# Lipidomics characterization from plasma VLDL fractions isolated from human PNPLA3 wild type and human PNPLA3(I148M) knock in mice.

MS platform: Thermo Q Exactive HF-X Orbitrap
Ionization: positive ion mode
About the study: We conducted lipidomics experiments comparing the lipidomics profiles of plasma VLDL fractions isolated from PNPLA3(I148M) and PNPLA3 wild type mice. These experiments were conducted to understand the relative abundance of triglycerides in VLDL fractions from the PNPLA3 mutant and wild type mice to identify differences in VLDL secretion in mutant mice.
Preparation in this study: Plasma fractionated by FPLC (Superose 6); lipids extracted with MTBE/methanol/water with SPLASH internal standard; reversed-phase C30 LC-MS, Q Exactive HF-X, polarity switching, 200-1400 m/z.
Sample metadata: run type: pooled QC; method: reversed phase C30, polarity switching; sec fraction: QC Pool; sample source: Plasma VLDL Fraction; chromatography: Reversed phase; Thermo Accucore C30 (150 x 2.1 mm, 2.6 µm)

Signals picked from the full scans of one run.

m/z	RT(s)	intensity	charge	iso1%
201.159	1317	2.9e5	-	-
282.279	1317	9.6e5	-	-
303.180	1317	9.0e5	-	-
648.649	1317	7.9e5	-	-
639.583	1317	7.2e5	-	-
211.096	1317	5.5e5	-	-
559.556	1317	4.8e5	-	-
723.723	1317	4.8e5	-	-
332.149	1317	4.6e5	-	-
224.834	1317	4.6e5	-	-
279.093	1317	4.5e5	-	-
207.124	1317	4.4e5	-	-
386.378	1317	4.4e5	-	-
727.671	1317	4.3e5	-	-
254.124	1317	4.2e5	-	-
340.793	1317	4.2e5	-	-
843.846	1317	3.9e5	-	-
510.478	1317	3.7e5	-	-
550.540	1317	3.7e5	-	-
217.195	1318	1.2e6	-	-
233.226	1318	1.2e6	-	-
201.164	1318	1.2e6	-	-
1041.937	1318	9.1e5	1	54
261.257	1318	9.0e5	-	-
474.390	1318	8.1e5	-	-
313.288	1318	8.0e5	-	-
205.195	1318	7.3e5	-	-
678.665	1318	7.0e5	-	-
338.217	1318	6.2e5	-	-
218.133	1318	6.0e5	-	-
245.226	1318	5.8e5	-	-
227.212	1318	5.8e5	-	-
419.315	1318	5.7e5	-	-
270.243	1318	5.5e5	-	-
319.284	1318	4.6e5	-	-
662.665	1318	4.4e5	-	-
341.044	1318	4.4e5	-	-
659.601	1318	4.2e5	-	-
371.315	1318	4.2e5	-	-
634.634	1318	4.0e5	-	-
